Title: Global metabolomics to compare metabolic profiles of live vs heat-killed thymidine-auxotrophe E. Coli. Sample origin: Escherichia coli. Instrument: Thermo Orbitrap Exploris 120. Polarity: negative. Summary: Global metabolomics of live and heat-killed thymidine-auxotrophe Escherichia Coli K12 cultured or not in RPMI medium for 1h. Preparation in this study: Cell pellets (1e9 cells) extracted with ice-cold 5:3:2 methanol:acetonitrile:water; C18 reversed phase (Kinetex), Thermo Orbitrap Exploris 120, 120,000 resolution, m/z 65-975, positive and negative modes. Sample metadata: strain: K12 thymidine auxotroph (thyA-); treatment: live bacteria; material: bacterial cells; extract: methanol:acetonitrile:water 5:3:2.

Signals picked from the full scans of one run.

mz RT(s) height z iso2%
176.884 222 9.2e4 - -
205.054 222 9.0e4 - -
415.292 222 8.6e4 - -
393.278 222 7.4e4 - -
194.906 222 6.6e5 - -
128.035 222 3.9e5 - -
470.152 222 3.7e5 - -
367.272 222 3.4e5 - -
425.185 222 3.3e5 - -
110.899 222 3.3e5 - -
468.136 222 3.2e5 - -
292.891 222 3.1e5 - -
75.009 222 3.0e5 - -
268.059 222 2.9e5 - -
174.887 222 2.6e5 - -
355.029 222 2.3e5 - -
174.042 222 2.0e5 - -
263.950 222 2.0e5 - -
287.994 222 1.9e5 - -
200.986 222 1.8e5 - -
729.527 222 1.7e5 - -
746.451 222 1.6e5 - -
118.970 222 1.5e5 - -
375.070 222 1.5e5 - -
215.033 222 1.5e5 - -
561.356 222 1.4e5 - -
280.974 222 1.4e5 - -
179.071 222 1.3e5 - -
461.349 222 1.2e5 - -
315.254 222 1.2e5 - -
387.114 222 1.1e5 - -
306.197 222 1.0e5 - -
163.043 222 9.4e4 - -
97.328 222 8.9e4 - -
315.181 222 8.5e4 - -
131.957 222 7.8e4 - -
210.842 223 6.5e5 - -
353.032 223 5.2e5 - -
208.845 223 4.9e5 - -
435.044 223 4.5e5 - -
165.019 223 4.3e5 - -
284.775 223 3.3e5 - -
154.881 223 3.3e5 - -
437.042 223 2.6e5 - -
617.482 223 2.4e5 - -
175.043 223 1.7e5 - -
145.033 223 1.7e5 - -
308.099 223 1.6e5 - -
342.734 223 1.6e5 - -
189.059 223 1.5e5 - -
132.868 223 1.5e5 - -
101.024 223 1.5e5 - -
493.003 223 1.4e5 - -
495.000 223 1.3e5 - -
401.130 223 1.2e5 - -
226.816 223 1.2e5 - -
171.832 223 1.2e5 - -
175.080 223 1.2e5 - -
324.231 223 1.1e5 - -
465.307 223 9.4e4 - -
259.119 223 9.4e4 - -
243.124 223 9.2e4 - -
241.073 223 7.6e5 - -
473.385 223 5.8e5 1 -
331.284 223 4.9e5 1 -
326.760 223 4.1e5 - -
328.757 223 3.6e5 - -
272.795 223 3.4e5 - -
212.839 223 3.1e5 - -
286.772 223 2.9e5 - -
417.341 223 2.8e5 - -
119.947 223 2.8e5 - -
282.778 223 1.8e5 - -
547.422 223 1.8e5 - -
330.754 223 1.6e5 - -
411.170 223 1.6e5 - -
231.087 223 1.6e5 - -
207.106 223 1.5e5 - -
341.109 223 1.5e5 - -
403.325 223 1.4e5 - -
402.689 223 1.4e5 - -
97.328 223 1.3e5 - -
344.731 223 1.3e5 - -
301.095 223 1.2e5 - -
605.446 223 1.1e5 - -
219.088 223 1.0e5 - -
313.114 223 9.8e4 - -
288.769 223 9.1e4 - -
227.041 223 7.7e4 - -
206.955 223 7.6e4 - -
65.015 223 3.5e5 - -
239.094 223 3.2e5 - -
169.834 223 2.9e5 - -
167.837 223 2.8e5 - -
166.994 223 2.5e5 - -
565.226 223 2.3e5 - -
384.718 223 2.2e5 - -
221.067 223 1.9e5 - -
361.278 223 1.9e5 - -
449.295 223 1.7e5 - -
121.030 223 1.7e5 - -
85.029 223 1.4e5 - -
407.266 223 1.3e5 - -
171.048 223 1.2e5 - -
269.249 223 1.2e5 - -
166.835 223 1.1e5 - -
100.934 223 1.1e5 - -
287.079 223 1.1e5 - -
306.083 223 8.9e4 - -
211.127 223 7.0e4 - -
205.109 223 7.0e4 - -
195.906 224 5.0e5 - -
187.098 224 4.9e5 - -
173.082 224 2.6e5 - -
324.763 224 2.3e5 - -
281.129 224 2.3e5 - -
386.715 224 2.1e5 - -
187.061 224 1.8e5 - -
161.028 224 1.8e5 - -
192.911 224 1.8e5 - -
170.046 224 1.5e5 - -
198.954 224 1.4e5 - -
154.966 224 1.3e5 - -
400.692 224 1.3e5 - -
245.103 224 1.2e5 - -
458.651 224 1.1e5 - -
578.562 224 1.0e5 - -
201.113 224 1.0e5 - -
189.077 224 9.7e4 - -
215.129 224 9.5e4 - -
209.934 224 9.1e4 - -
213.186 224 8.9e4 - -
404.686 224 8.9e4 - -
403.289 224 7.6e4 - -
161.914 224 6.4e4 - -
185.082 224 6.3e4 - -
138.971 224 2.6e5 - -
241.217 224 2.5e5 - -
444.674 224 2.1e5 - -
446.671 224 1.7e5 - -
502.633 224 1.7e5 - -
173.046 224 1.4e5 - -
145.051 224 1.4e5 - -
388.712 224 1.3e5 - -
159.066 224 1.2e5 - -
115.040 224 1.2e5 - -
339.003 224 1.1e5 - -
228.125 224 9.8e4 - -
229.072 224 9.7e4 - -
193.054 224 8.4e4 - -
440.680 224 7.7e4 - -
157.087 224 7.4e4 - -
256.094 224 6.5e4 - -
112.986 224 4.4e5 - -
164.840 224 3.1e5 - -
442.677 224 2.4e5 - -
316.890 224 2.2e5 - -
516.956 224 2.2e5 - -
122.072 224 2.1e5 - -
560.591 224 1.7e5 - -
102.957 224 1.5e5 - -
576.565 224 1.4e5 - -
518.607 224 1.2e5 - -
212.104 224 1.1e5 - -
239.905 224 1.0e5 - -
255.926 224 9.9e4 - -
462.645 224 9.7e4 - -
330.919 224 8.5e4 - -
166.837 224 8.3e4 - -
558.594 224 7.6e4 - -
520.604 224 7.4e4 - -
256.922 224 6.7e5 - -
237.916 224 5.9e5 - -
254.927 224 5.7e5 - -
291.903 224 4.3e5 - -
239.911 224 4.0e5 - -
162.842 224 4.0e5 - -
294.896 224 3.4e5 - -
378.852 224 3.2e5 - -
210.931 224 3.2e5 - -
272.893 224 3.2e5 - -
376.856 224 1.9e5 - -
293.899 224 1.8e5 - -
504.630 224 1.7e5 - -
500.636 224 1.5e5 - -
562.588 224 1.4e5 - -
223.020 224 1.3e5 - -
518.953 224 1.2e5 - -
234.920 224 1.1e5 - -
460.648 224 1.0e5 - -
164.838 224 1.0e5 - -
574.568 224 9.3e4 - -
204.051 224 9.2e4 - -
277.874 225 7.6e5 - -
216.919 225 7.2e5 - -
354.861 225 4.4e5 - -
319.884 225 4.2e5 - -
212.926 225 3.4e5 - -
274.889 225 2.7e5 - -
163.840 225 2.0e5 - -
165.837 225 1.9e5 - -
156.991 225 1.9e5 - -
525.211 225 1.7e5 - -
197.901 225 1.3e5 - -
527.207 225 1.2e5 - -
299.878 225 1.0e5 - -
175.061 225 8.5e4 - -
241.941 225 8.1e4 - -
257.176 225 6.7e4 - -
143.071 225 6.5e4 - -
339.012 225 5.3e5 - -
201.893 225 3.3e5 - -
132.953 225 3.0e5 - -
341.009 225 2.8e5 - -
404.208 225 2.5e5 - -
117.019 225 2.4e5 - -
215.921 225 1.8e5 - -
167.837 225 1.7e5 - -
161.046 225 1.4e5 - -
171.103 225 1.4e5 - -
359.019 225 1.3e5 - -
160.934 225 1.3e5 - -
468.691 225 9.0e4 - -
89.024 225 6.3e5 - -
242.903 225 5.5e5 - -
324.872 225 5.2e5 1 -
305.031 225 5.2e5 - -
387.000 225 5.2e5 - -
402.849 225 3.9e5 1 -
323.042 225 3.3e5 - -
303.036 225 3.2e5 - -
606.747 225 3.1e5 1 93
119.924 225 3.0e5 - -
138.890 225 2.9e5 - -
174.954 225 2.6e5 - -
386.836 225 1.9e5 - -
182.937 225 1.9e5 - -
253.217 225 1.8e5 - -
263.909 225 1.8e5 - -
490.806 225 1.7e5 - -
281.249 225 1.7e5 - -
548.776 225 1.5e5 - -
346.873 225 1.4e5 - -
85.008 225 1.3e5 - -
628.749 225 1.3e5 - -
668.875 225 1.0e5 - -
302.870 225 9.4e4 - -
411.257 225 9.4e4 - -
711.098 225 7.3e4 - -
185.118 225 7.2e4 - -
690.712 225 7.0e4 - -
325.038 225 7.2e5 - -
285.083 225 5.7e5 - -
260.914 225 5.2e5 - -
264.905 225 4.7e5 - -
124.966 225 4.4e5 - -
240.077 225 3.8e5 - -
125.900 225 3.8e5 - -
243.069 225 3.4e5 - -
524.779 225 2.6e5 1 56
546.780 225 2.3e5 - -
125.899 225 2.2e5 - -
528.936 225 2.2e5 - -
103.004 225 2.2e5 - -
226.943 225 2.0e5 - -
420.972 225 1.8e5 - -
444.971 225 1.5e5 - -
294.815 225 1.5e5 - -
246.949 225 1.5e5 - -
444.805 225 1.4e5 - -
168.972 225 1.4e5 - -
385.004 225 1.3e5 - -
268.928 225 1.3e5 - -
709.100 225 1.2e5 - -
127.897 225 1.1e5 - -
748.683 225 1.1e5 - -
622.716 225 1.1e5 - -
352.773 225 1.0e5 - -
242.176 225 1.0e5 - -
480.810 225 8.9e4 - -
301.040 225 8.5e4 - -
464.812 225 8.3e4 - -
555.188 225 8.2e4 - -
398.842 225 7.9e4 - -
252.830 225 7.2e4 - -
250.833 225 7.2e4 - -
95.025 225 6.6e4 - -
668.711 225 6.5e4 - -
286.083 225 6.1e4 - -
154.919 226 2.8e5 - -
260.873 226 1.9e5 - -
216.909 226 1.8e5 - -
318.832 226 1.3e5 - -
99.971 226 1.2e5 - -
450.848 226 1.0e5 - -
666.714 226 1.0e5 - -
156.916 226 9.7e4 - -
376.790 226 8.3e4 - -
176.901 226 8.1e4 - -
224.948 226 8.0e4 - -
410.732 226 7.9e4 - -
350.776 226 7.6e4 - -
504.771 226 6.9e4 - -
538.751 226 5.4e5 1 64
280.866 226 2.2e5 - -
368.879 226 1.5e5 - -
178.857 226 1.1e5 - -
212.877 226 1.0e5 - -
300.098 226 9.2e4 - -
143.108 226 7.8e4 - -
367.883 226 6.4e4 - -
116.934 226 4.8e5 - -
558.757 226 4.1e5 1 49
234.859 226 2.8e5 - -
522.783 226 2.6e5 1 -
156.997 226 2.3e5 - -
500.779 226 1.4e5 - -
584.745 226 1.3e5 - -
502.775 226 1.3e5 - -
664.718 226 1.2e5 - -
542.745 226 1.1e5 - -
458.779 226 1.1e5 - -
301.874 226 8.8e4 - -
443.809 226 8.1e4 - -
196.885 226 7.3e4 - -
96.976 226 3.7e5 - -
478.786 226 2.3e5 1 28
420.806 226 1.4e5 - -
130.931 226 9.3e4 - -
536.756 226 7.9e4 - -
286.910 226 7.3e4 - -
184.859 226 6.8e4 - -
196.976 226 6.0e4 - -
157.123 227 3.7e5 - -
454.787 227 3.7e5 1 95
178.859 227 3.4e5 - -
227.202 227 2.9e5 - -
88.988 227 2.8e5 - -
158.993 227 2.4e5 - -
280.785 227 2.4e5 - -
274.786 227 1.5e5 - -
176.859 227 1.4e5 - -
255.837 227 1.3e5 - -
396.819 227 1.1e5 - -
276.784 227 1.1e5 - -
282.782 227 1.0e5 - -
616.729 227 1.0e5 - -
179.857 227 9.6e4 - -
254.836 227 9.3e4 - -
572.104 227 9.0e4 - -
279.786 227 8.9e4 - -
260.839 227 8.4e4 - -
118.016 227 7.9e4 - -
230.801 227 6.3e4 - -
315.254 227 3.1e5 - -
442.810 227 2.7e5 - -
182.862 227 2.2e5 - -
279.870 227 2.1e5 - -
277.785 227 2.0e5 - -
164.889 227 1.9e5 - -
306.857 227 1.9e5 - -
278.784 227 1.8e5 - -
256.836 227 1.4e5 - -
180.856 227 1.2e5 - -
144.977 227 1.2e5 - -
162.889 227 1.1e5 - -
252.838 227 9.8e4 - -
395.821 227 9.5e4 - -
158.891 227 9.4e4 - -
614.733 227 9.3e4 - -
219.106 227 9.1e4 - -
580.753 227 7.8e4 - -
329.288 227 6.9e4 - -
298.878 227 4.8e5 - -
180.860 227 4.7e5 - -
354.861 227 4.3e5 - -
300.874 227 3.7e5 - -
312.856 227 3.4e5 - -
177.860 227 3.2e5 - -
460.820 227 2.7e5 1 65
356.858 227 2.6e5 - -
171.139 227 2.6e5 - -
179.860 227 2.0e5 - -
309.856 227 2.0e5 - -
258.837 227 1.9e5 - -
161.890 227 1.3e5 - -
575.104 227 1.3e5 - -
282.787 227 1.1e5 - -
573.103 227 1.0e5 - -
284.914 227 8.8e4 - -
234.802 227 8.8e4 - -
556.763 227 8.3e4 - -
163.890 227 8.1e4 - -
100.969 227 7.8e4 - -
574.104 227 6.7e4 - -
257.838 227 6.4e4 - -
129.092 227 6.2e4 - -
174.861 228 2.6e5 - -
310.855 228 2.3e5 - -
182.857 228 1.8e5 - -
